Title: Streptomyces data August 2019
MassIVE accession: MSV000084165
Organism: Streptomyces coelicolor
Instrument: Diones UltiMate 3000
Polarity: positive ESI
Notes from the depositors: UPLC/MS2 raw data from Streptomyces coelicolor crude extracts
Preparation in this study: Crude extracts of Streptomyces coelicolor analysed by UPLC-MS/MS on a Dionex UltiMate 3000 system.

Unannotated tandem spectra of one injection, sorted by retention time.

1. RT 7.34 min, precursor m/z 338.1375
70.0297/0.12 100.0398/0.06 120.0810/1.00 127.0504/0.25 145.0607/0.36 166.0862/0.96 173.0556/0.21 177.1021/0.17 223.1074/0.17 274.1184/0.23

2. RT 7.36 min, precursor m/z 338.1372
70.0297/0.12 100.0399/0.05 120.0811/1.00 127.0505/0.27 145.0608/0.35 166.0864/0.90 173.0558/0.17 177.1025/0.14 223.1076/0.16 274.1184/0.24

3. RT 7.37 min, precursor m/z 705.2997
128.0711/0.25 138.0554/0.44 168.0658/0.15 185.0925/0.31 186.0761/0.27 248.1242/1.00 301.1404/0.31 314.1340/0.25 359.1570/0.30 377.1653/0.62

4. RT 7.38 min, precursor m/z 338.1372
70.0297/0.14 100.0402/0.05 120.0811/1.00 127.0505/0.24 145.0609/0.34 166.0864/0.87 173.0558/0.22 177.1022/0.17 223.1077/0.15 274.1187/0.23

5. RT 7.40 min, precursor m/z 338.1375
70.0297/0.12 100.0400/0.05 120.0811/1.00 127.0505/0.23 145.0609/0.33 166.0864/0.89 173.0558/0.21 177.1025/0.17 223.1079/0.15 274.1185/0.23

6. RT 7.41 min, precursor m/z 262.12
91.0547/0.06 130.0654/0.09 175.0867/0.26 203.0816/0.72 245.0921/1.00

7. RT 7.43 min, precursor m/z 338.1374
70.0296/0.13 100.0402/0.05 120.0811/1.00 127.0505/0.28 145.0609/0.39 166.0864/0.98 173.0559/0.20 177.1023/0.18 223.1078/0.18 274.1187/0.26

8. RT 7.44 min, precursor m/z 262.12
91.0547/0.06 130.0654/0.09 175.0867/0.26 203.0816/0.75 245.0921/1.00

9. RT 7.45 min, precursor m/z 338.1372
70.0296/0.12 70.0661/0.06 120.0811/1.00 127.0505/0.23 145.0610/0.33 166.0864/0.85 173.0557/0.18 177.1021/0.17 223.1080/0.16 274.1183/0.23

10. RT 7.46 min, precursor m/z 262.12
91.0549/0.07 130.0654/0.09 175.0867/0.27 203.0816/0.74 245.0921/1.00

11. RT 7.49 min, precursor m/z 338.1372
84.0817/0.13 86.0972/0.13 120.0811/1.00 127.0504/0.22 145.0607/0.35 166.0863/0.91 173.0559/0.21 177.1026/0.15 223.1076/0.16 274.1180/0.28

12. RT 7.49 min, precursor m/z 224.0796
72.0453/0.09 109.0766/0.12 136.0759/0.40 154.0863/0.19 165.0548/0.10 178.0725/1.00 182.0815/0.09 206.1173/0.10 224.0780/0.30

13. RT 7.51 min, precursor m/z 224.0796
72.0453/0.07 109.0765/0.07 136.0759/0.27 154.0863/0.15 165.0546/0.06 178.0725/1.00 180.1014/0.05 182.0812/0.07 206.1175/0.09 224.0780/0.31

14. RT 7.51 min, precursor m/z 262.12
91.0548/0.07 130.0653/0.08 175.0868/0.26 203.0817/0.72 245.0921/1.00

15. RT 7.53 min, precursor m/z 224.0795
72.0453/0.07 109.0766/0.08 136.0759/0.23 150.0912/0.06 154.0864/0.15 178.0725/1.00 180.1017/0.08 182.0814/0.05 206.1176/0.09 224.0781/0.33

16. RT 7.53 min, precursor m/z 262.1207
91.0547/0.07 130.0654/0.09 175.0868/0.24 203.0816/0.71 245.0922/1.00

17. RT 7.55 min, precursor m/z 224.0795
72.0454/0.06 109.0765/0.06 136.0759/0.27 150.0915/0.10 154.0864/0.21 162.0913/0.06 178.0725/1.00 180.1018/0.15 206.1177/0.12 224.0782/0.32

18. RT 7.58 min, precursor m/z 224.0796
136.0759/0.49 150.0916/0.22 154.0864/0.47 162.0914/0.17 165.0549/0.10 178.0725/1.00 180.1019/0.45 188.1075/0.09 206.1177/0.26 224.0781/0.26

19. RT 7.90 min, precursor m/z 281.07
118.0325/1.00 120.0481/0.21 162.0220/0.40 176.0198/0.12 193.0465/0.06 235.0566/0.09 239.0516/0.09

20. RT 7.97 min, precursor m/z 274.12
99.0559/1.00 130.0652/0.18 132.0447/0.13 148.0759/0.11 158.0601/0.14 176.0706/0.26 211.0870/0.18 239.0815/0.24 256.1075/0.15 274.1205/0.15

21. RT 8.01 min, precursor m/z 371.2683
91.0581/0.25 96.0814/0.45 113.1077/0.44 141.1023/1.00 181.1336/0.23 195.1493/0.92 212.1759/0.27 223.1441/0.27 354.2385/0.62 371.2655/0.30

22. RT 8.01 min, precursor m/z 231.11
74.0246/0.05 130.0654/0.13 144.0809/0.05 146.0600/0.06 154.0652/0.05 158.0965/1.00 168.0809/0.14 188.0707/0.33 214.0863/0.36 231.1128/0.14

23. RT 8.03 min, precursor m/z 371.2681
91.0581/0.28 96.0814/0.47 113.1078/0.49 141.1023/1.00 181.1338/0.25 195.1493/0.95 212.1759/0.28 223.1441/0.28 354.2387/0.63 371.2651/0.37

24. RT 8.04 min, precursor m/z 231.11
74.0246/0.05 130.0654/0.13 144.0809/0.05 146.0601/0.06 154.0652/0.05 158.0965/1.00 168.0809/0.14 188.0707/0.32 214.0863/0.35 231.1128/0.13

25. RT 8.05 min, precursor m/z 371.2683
91.0581/0.25 96.0814/0.46 113.1078/0.45 141.1023/1.00 181.1335/0.22 195.1493/0.81 212.1756/0.30 223.1442/0.26 354.2386/0.65 371.2653/0.36

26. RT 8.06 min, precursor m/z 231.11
74.0246/0.05 130.0654/0.14 144.0809/0.05 146.0601/0.06 154.0652/0.05 158.0965/1.00 168.0808/0.14 188.0706/0.34 214.0862/0.36 231.1128/0.14

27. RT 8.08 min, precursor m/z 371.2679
91.0581/0.31 96.0815/0.43 113.1078/0.45 141.1023/1.00 181.1338/0.20 195.1493/0.84 212.1758/0.29 223.1440/0.24 354.2384/0.64 371.2651/0.35

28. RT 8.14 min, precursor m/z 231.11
74.0246/0.05 130.0654/0.14 144.0808/0.05 146.0601/0.06 154.0650/0.05 158.0965/1.00 168.0809/0.14 188.0706/0.35 214.0863/0.36 231.1128/0.15

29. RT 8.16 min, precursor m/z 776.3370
128.0709/0.85 138.0551/0.58 168.0658/0.28 186.0764/0.35 191.1024/0.58 248.1235/0.45 301.1399/0.41 319.1613/1.00 430.1952/0.49 448.2042/0.53

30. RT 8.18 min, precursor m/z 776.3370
128.0709/0.75 138.0551/0.42 168.0662/0.31 191.1027/0.61 248.1244/0.46 301.1392/0.55 319.1608/1.00 430.1938/0.52 448.2033/0.57 591.2650/0.35

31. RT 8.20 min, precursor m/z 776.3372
128.0709/0.78 138.0551/0.48 186.0762/0.33 191.1028/0.62 248.1237/0.38 301.1395/0.50 319.1612/1.00 430.1952/0.49 448.2043/0.54 591.2610/0.26

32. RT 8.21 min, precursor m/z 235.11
60.0455/0.17 87.0561/0.10 91.0548/0.11 120.0811/1.00 144.0808/0.05 160.0757/0.07 162.0914/0.28 189.1020/0.08 207.1129/0.62 235.1074/0.50

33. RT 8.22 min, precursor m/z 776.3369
128.0709/0.78 138.0548/0.45 168.0654/0.32 191.1026/0.63 248.1236/0.46 301.1395/0.44 319.1614/1.00 430.1934/0.44 448.2050/0.66 591.2614/0.31

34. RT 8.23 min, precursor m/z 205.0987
91.0549/0.04 114.0427/0.04 120.0811/1.00 131.0494/0.09 132.0810/0.17 148.0757/0.06 160.0758/0.07 177.1023/0.23 205.0972/0.32

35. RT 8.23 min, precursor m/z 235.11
60.0455/0.15 87.0560/0.11 91.0550/0.08 120.0811/1.00 144.0806/0.05 160.0758/0.09 162.0914/0.27 189.1024/0.08 207.1129/0.63 235.1075/0.47

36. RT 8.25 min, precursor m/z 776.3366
128.0711/0.79 138.0551/0.43 168.0660/0.27 191.1030/0.64 248.1247/0.40 301.1392/0.47 319.1614/1.00 377.1670/0.24 430.1931/0.41 448.2042/0.64

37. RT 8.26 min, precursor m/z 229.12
85.0404/0.06 86.0972/0.09 113.0350/0.05 113.1078/0.06 141.1023/0.90 169.0973/0.16 201.1233/0.05 211.1078/1.00

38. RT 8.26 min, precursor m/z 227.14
70.0660/0.04 86.0608/0.09 86.0972/1.00 114.0554/0.13 114.0919/0.11 125.0713/0.08 181.1337/0.11 209.0931/0.05 209.1284/0.17 227.1391/0.96

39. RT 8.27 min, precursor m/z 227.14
86.0608/0.08 86.0972/1.00 114.0554/0.16 114.0918/0.11 125.0712/0.07 181.1336/0.11 209.1285/0.15 227.1391/0.95

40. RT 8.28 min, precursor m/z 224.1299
70.0661/0.07 86.0608/0.05 121.0651/0.05 136.0758/0.06 154.0864/0.16 164.0707/0.09 178.1227/0.11 196.1333/0.04 206.1177/0.28 224.1282/1.00

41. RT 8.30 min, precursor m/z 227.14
86.0608/0.09 86.0972/1.00 114.0555/0.14 114.0918/0.11 125.0713/0.05 154.1227/0.05 181.1335/0.12 209.1284/0.12 227.1390/0.96

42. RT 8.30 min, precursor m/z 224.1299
70.0661/0.07 71.0501/0.05 121.0651/0.06 136.0759/0.06 154.0863/0.15 164.0707/0.10 178.1228/0.10 196.1332/0.05 206.1177/0.26 224.1281/1.00

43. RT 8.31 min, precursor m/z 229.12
85.0404/0.07 86.0973/0.09 113.0351/0.04 113.1077/0.06 141.1023/0.89 169.0972/0.17 201.1237/0.05 211.1077/1.00 229.1181/0.04

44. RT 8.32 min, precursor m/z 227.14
86.0608/0.09 86.0972/1.00 114.0554/0.16 114.0918/0.11 181.1335/0.12 209.1281/0.09 227.1390/0.98

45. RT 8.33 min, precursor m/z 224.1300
70.0661/0.08 71.0501/0.04 121.0651/0.06 136.0759/0.06 154.0863/0.16 164.0706/0.09 178.1226/0.11 196.1330/0.05 206.1177/0.29 224.1281/1.00

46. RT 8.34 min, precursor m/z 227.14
86.0608/0.09 86.0972/1.00 114.0554/0.15 114.0918/0.11 154.1227/0.04 181.1336/0.12 209.1284/0.07 227.1390/0.95

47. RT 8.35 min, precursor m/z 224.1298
70.0661/0.07 71.0500/0.05 121.0652/0.06 136.0759/0.07 154.0864/0.19 164.0706/0.09 178.1227/0.11 196.1337/0.04 206.1177/0.30 224.1281/1.00

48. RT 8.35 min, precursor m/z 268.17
125.0712/0.04 209.1285/1.00 226.1550/0.57 250.1554/0.05

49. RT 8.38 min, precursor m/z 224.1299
70.0661/0.05 121.0656/0.05 136.0759/0.09 154.0863/0.26 162.0917/0.06 164.0706/0.07 178.1230/0.09 180.1018/0.08 206.1178/0.26 224.1281/1.00

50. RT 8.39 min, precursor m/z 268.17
125.0712/0.05 209.1285/1.00 226.1550/0.59 250.1546/0.04

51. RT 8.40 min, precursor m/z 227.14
70.0662/0.05 86.0608/0.09 86.0972/0.99 114.0554/0.14 114.0918/0.11 181.1337/0.12 209.1281/0.09 227.1389/1.00

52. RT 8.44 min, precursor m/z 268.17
125.0709/0.05 209.1286/1.00 226.1551/0.57

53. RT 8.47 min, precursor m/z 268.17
70.0660/0.05 125.0711/0.05 209.1285/1.00 226.1549/0.57 250.1551/0.05

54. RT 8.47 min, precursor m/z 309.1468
70.0660/0.18 84.0816/0.12 86.0608/0.17 86.0972/0.14 98.0606/0.30 116.0710/1.00 120.0812/0.21 166.0862/0.40 176.1071/0.24 208.0972/0.15

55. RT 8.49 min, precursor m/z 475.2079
102.0556/0.37 116.0711/0.13 126.0555/0.16 129.0660/0.14 138.0550/1.00 144.0657/0.40 168.0655/0.44 186.0765/0.46 301.1394/0.93 329.1347/0.30

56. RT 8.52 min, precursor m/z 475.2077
102.0557/0.29 116.0710/0.18 126.0554/0.13 129.0662/0.14 138.0551/1.00 144.0656/0.40 168.0655/0.45 186.0759/0.41 301.1389/0.86 329.1337/0.32

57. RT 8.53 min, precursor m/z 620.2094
176.0568/1.00 194.0674/0.40 320.0990/0.12 338.1094/0.05

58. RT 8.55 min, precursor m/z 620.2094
176.0567/1.00 194.0673/0.40 320.0988/0.12 338.1092/0.05

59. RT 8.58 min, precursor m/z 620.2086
176.0568/1.00 194.0674/0.40 320.0989/0.13 338.1095/0.04

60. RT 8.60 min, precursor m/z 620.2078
176.0568/1.00 194.0674/0.39 320.0988/0.13 338.1096/0.04

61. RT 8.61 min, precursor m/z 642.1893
258.0604/0.05 305.0844/0.13 318.0809/0.06 360.0911/0.99 378.1007/0.28 466.1187/1.00 642.1876/0.56

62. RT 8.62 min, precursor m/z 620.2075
176.0568/1.00 194.0674/0.39 320.0988/0.14 338.1094/0.05

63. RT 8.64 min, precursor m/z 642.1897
258.0609/0.05 261.9315/0.05 305.0858/0.07 318.0839/0.07 360.0912/1.00 378.1019/0.33 460.6897/0.06 466.1193/0.92 507.2798/0.05 642.1837/0.49

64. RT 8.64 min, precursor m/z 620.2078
176.0567/1.00 194.0674/0.38 266.0885/0.04 320.0988/0.13 338.1090/0.04

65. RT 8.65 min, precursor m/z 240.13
141.1023/0.07 148.0756/0.07 164.0705/0.08 166.0864/0.20 178.0862/0.12 204.1021/0.47 222.1125/1.00

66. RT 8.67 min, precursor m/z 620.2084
176.0568/1.00 194.0674/0.40 266.0885/0.05 320.0990/0.13 338.1103/0.04

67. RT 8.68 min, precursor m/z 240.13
141.1023/0.11 148.0758/0.06 162.0906/0.05 164.0705/0.07 166.0863/0.20 178.0862/0.10 204.1020/0.51 222.1125/1.00

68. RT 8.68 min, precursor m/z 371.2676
91.0581/0.69 96.0815/0.42 113.1077/0.44 141.1024/1.00 181.1331/0.25 195.1494/0.81 212.1761/0.25 285.0103/0.32 354.2382/0.72 371.2644/0.29

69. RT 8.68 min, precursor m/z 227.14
86.0972/0.04 137.1075/0.11 149.1074/0.27 161.1072/0.03 163.1230/0.10 165.1026/0.02 179.1178/0.03 191.1179/0.49 209.1285/0.56 227.1389/1.00

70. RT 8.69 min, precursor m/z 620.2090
176.0568/1.00 194.0674/0.41 266.0887/0.04 320.0985/0.14 338.1088/0.04

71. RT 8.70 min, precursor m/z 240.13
141.1023/0.19 148.0760/0.09 162.0909/0.04 164.0706/0.08 166.0863/0.17 176.1073/0.05 178.0867/0.12 204.1020/0.48 222.1125/1.00

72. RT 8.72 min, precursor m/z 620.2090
176.0568/1.00 194.0671/0.40 320.0994/0.11

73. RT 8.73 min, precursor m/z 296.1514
70.0660/0.10 86.0973/0.05 162.0914/0.22 163.0996/0.18 208.0974/0.40 209.1048/1.00 210.1125/0.09 260.1286/0.13 278.1386/0.71 296.1490/0.84

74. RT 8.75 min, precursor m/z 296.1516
70.0661/0.09 84.0817/0.06 162.0916/0.20 163.0995/0.16 208.0970/0.40 209.1047/1.00 260.1283/0.14 278.1387/0.63 285.8934/0.06 296.1499/0.72

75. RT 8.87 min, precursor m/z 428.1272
56.0505/0.06 97.0290/0.35 98.0607/0.16 118.0325/0.07 134.0272/0.14 137.0461/0.06 144.0657/1.00 169.0322/0.06 186.0587/0.09 232.0644/0.06

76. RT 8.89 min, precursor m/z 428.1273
56.0506/0.06 97.0291/0.35 98.0607/0.17 118.0325/0.08 134.0273/0.15 137.0458/0.06 144.0657/1.00 176.0379/0.06 186.0585/0.09 232.0638/0.06

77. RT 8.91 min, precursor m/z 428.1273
56.0505/0.06 97.0290/0.36 98.0607/0.14 118.0324/0.07 134.0271/0.13 137.0459/0.06 144.0656/1.00 160.0429/0.05 176.0378/0.05 186.0584/0.09

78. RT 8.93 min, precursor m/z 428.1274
56.0505/0.05 97.0291/0.36 98.0607/0.15 118.0325/0.07 134.0272/0.13 137.0460/0.05 144.0656/1.00 160.0428/0.05 186.0584/0.09 232.0638/0.05

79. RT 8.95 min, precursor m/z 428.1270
56.0505/0.06 97.0290/0.35 98.0607/0.16 118.0325/0.08 134.0272/0.14 144.0656/1.00 160.0428/0.06 176.0376/0.05 186.0585/0.08 232.0640/0.06

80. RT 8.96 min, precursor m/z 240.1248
148.0757/0.06 162.0914/0.04 164.0709/0.07 166.0863/0.18 178.0865/0.12 204.1020/0.45 222.1125/1.00 240.1230/0.42

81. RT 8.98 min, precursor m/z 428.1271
56.0505/0.06 97.0291/0.37 98.0607/0.17 118.0326/0.07 134.0273/0.13 137.0461/0.06 144.0657/1.00 160.0427/0.05 176.0379/0.06 186.0585/0.08

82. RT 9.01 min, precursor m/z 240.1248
148.0754/0.06 164.0706/0.07 166.0863/0.17 176.1074/0.04 178.0865/0.13 204.1021/0.47 222.1126/1.00 240.1231/0.47

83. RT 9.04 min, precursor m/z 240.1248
148.0758/0.05 164.0705/0.06 166.0863/0.16 176.1072/0.08 178.0865/0.12 204.1020/0.50 222.1125/1.00 240.1230/0.51

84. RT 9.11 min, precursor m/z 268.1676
84.0814/0.06 126.0915/0.05 209.1285/1.00 226.1551/0.54 268.1656/0.60

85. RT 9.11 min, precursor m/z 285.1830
70.0660/0.08 84.0816/0.05 98.0971/0.46 116.0711/0.05 126.0916/0.12 195.1864/0.05 239.1754/1.00 268.0100/0.12 285.1811/0.23

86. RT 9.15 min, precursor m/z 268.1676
209.1285/1.00 226.1550/0.55 268.1655/0.57

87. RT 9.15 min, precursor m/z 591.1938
84.0452/0.05 96.0451/0.36 126.0553/1.00 162.0761/0.18 163.0242/0.19 222.0622/0.16 250.0580/0.05 273.1085/0.05

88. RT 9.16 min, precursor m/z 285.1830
70.0660/0.10 84.0816/0.05 98.0971/0.48 126.0918/0.12 195.1861/0.07 239.1754/1.00 239.9777/0.05 241.1558/0.06 268.0103/0.19 285.1813/0.21

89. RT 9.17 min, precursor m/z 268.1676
209.1285/1.00 226.1550/0.54 268.1656/0.57

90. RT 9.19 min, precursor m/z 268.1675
126.0917/0.05 209.1285/1.00 226.1550/0.54 268.1656/0.55

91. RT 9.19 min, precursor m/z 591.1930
84.0452/0.10 96.0450/0.42 126.0553/1.00 144.0656/0.06 162.0761/0.23 163.0247/0.16 222.0616/0.18 250.0567/0.07 273.1079/0.07 305.0807/0.05

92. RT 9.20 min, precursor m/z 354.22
70.0663/0.05 112.0880/0.06 211.1555/1.00 239.1502/0.18 257.1620/0.06

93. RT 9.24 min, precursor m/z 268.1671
126.0914/0.04 209.1285/1.00 226.1550/0.54 268.1655/0.54

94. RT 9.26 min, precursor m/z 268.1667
84.0817/0.04 126.0916/0.04 209.1286/1.00 226.1551/0.55 268.1657/0.54

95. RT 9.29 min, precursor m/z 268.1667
84.0816/0.05 209.1285/1.00 226.1550/0.58 268.1656/0.53

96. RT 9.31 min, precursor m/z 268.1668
70.0661/0.07 84.0816/0.06 126.0914/0.05 209.1284/1.00 226.1550/0.52 250.1548/0.05 268.1656/0.59

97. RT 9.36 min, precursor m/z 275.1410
70.0661/1.00 176.1306/0.09 275.1399/0.13

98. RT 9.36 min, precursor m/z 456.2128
70.0661/1.00 127.0863/0.13 155.0815/0.14 185.0929/0.07 197.0923/0.40 203.1027/0.89 242.1137/0.09 254.1138/0.08 260.1252/0.10

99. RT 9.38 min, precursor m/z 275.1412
70.0661/1.00 86.0971/0.05 176.1311/0.08 275.1401/0.13

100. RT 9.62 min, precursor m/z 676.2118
84.0453/0.27 96.0452/0.28 126.0551/0.71 146.0637/0.11 162.0761/0.27 190.0533/0.97 192.0690/1.00 263.0886/0.08 307.0774/0.95 335.0735/0.39

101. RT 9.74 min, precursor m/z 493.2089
261.1205/0.04 313.1366/0.05 314.1466/0.12 340.1258/0.06 353.1491/0.11 371.1595/0.39 389.1702/0.83 457.1871/0.07 475.1931/0.50 493.2039/1.00

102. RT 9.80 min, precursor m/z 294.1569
83.0501/0.15 86.0972/1.00 99.0448/0.09 117.0550/0.14 132.1022/0.27 194.1178/0.10 208.0972/0.22 212.1285/0.23 248.1492/0.24 276.1445/0.09

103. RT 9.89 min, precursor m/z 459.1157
88.0222/0.10 130.0324/0.07 134.0273/0.56 136.0619/1.00 158.0274/0.04 176.0378/0.27 278.0689/0.08

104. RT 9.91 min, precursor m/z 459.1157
88.0222/0.09 130.0325/0.08 134.0272/0.58 136.0619/1.00 158.0275/0.04 176.0376/0.27 248.0588/0.04 278.0700/0.08

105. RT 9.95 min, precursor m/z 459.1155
88.0223/0.09 130.0326/0.09 134.0272/0.56 136.0619/1.00 158.0270/0.05 176.0377/0.25 248.0589/0.06 278.0685/0.14

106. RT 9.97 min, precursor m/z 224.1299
136.0758/0.19 154.0863/1.00 162.0915/0.20 180.1021/0.05 188.1070/0.15 206.1177/0.52 224.1281/0.55

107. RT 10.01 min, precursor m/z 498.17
117.9796/0.03 144.0540/0.03 167.1014/0.03 289.2086/0.04 298.0894/0.10 323.1219/0.17 351.1171/0.06 369.1277/0.45 498.1694/1.00

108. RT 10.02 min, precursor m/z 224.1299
136.0759/0.18 154.0864/1.00 162.0915/0.20 188.1072/0.15 206.1177/0.56 224.1282/0.44

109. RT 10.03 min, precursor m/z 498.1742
84.0815/0.03 106.8964/0.02 163.9949/0.03 236.2003/0.03 270.2894/0.03 298.0878/0.04 323.1224/0.15 351.1161/0.13 369.1264/0.46 498.1697/1.00

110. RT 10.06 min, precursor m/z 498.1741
70.0661/0.05 298.0907/0.07 315.8447/0.03 323.1212/0.13 328.0765/0.03 351.1166/0.14 369.1264/0.47 498.1699/1.00

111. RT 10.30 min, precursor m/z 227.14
137.1075/0.07 149.1075/0.18 163.1230/0.07 165.1024/0.03 179.1178/0.03 191.1180/0.34 209.1286/0.27 227.1390/1.00

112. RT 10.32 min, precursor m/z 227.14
137.1075/0.08 149.1075/0.19 163.1231/0.08 165.1024/0.03 179.1180/0.03 191.1180/0.34 209.1285/0.26 227.1390/1.00

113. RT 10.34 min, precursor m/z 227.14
137.1075/0.07 149.1074/0.20 163.1229/0.06 165.1024/0.03 179.1178/0.03 191.1180/0.35 209.1286/0.26 227.1390/1.00

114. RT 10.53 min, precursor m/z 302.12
84.0816/0.23 125.0713/0.07 126.0917/1.00 130.0654/0.24 143.1180/0.12 157.0611/0.12 231.0765/0.11 239.0815/0.12 256.2019/0.29 285.0869/0.17

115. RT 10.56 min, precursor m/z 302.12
84.0816/0.22 126.0916/1.00 130.0654/0.08 143.1180/0.10 157.0609/0.06 231.0766/0.05 239.0815/0.04 256.2019/0.26 285.0869/0.07

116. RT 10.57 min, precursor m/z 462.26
70.0660/0.05 84.0816/0.07 129.1022/0.05 198.1357/0.12 227.1389/0.08 253.1580/0.05 295.1757/0.13 312.2024/1.00 318.0473/0.04 462.2572/0.29

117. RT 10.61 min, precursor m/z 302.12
84.0816/0.23 126.0916/1.00 143.1180/0.11 256.2019/0.27

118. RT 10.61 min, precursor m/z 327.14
84.0817/0.08 107.0496/0.24 136.0757/1.00 221.0925/0.16 254.1185/0.08 299.1396/0.12
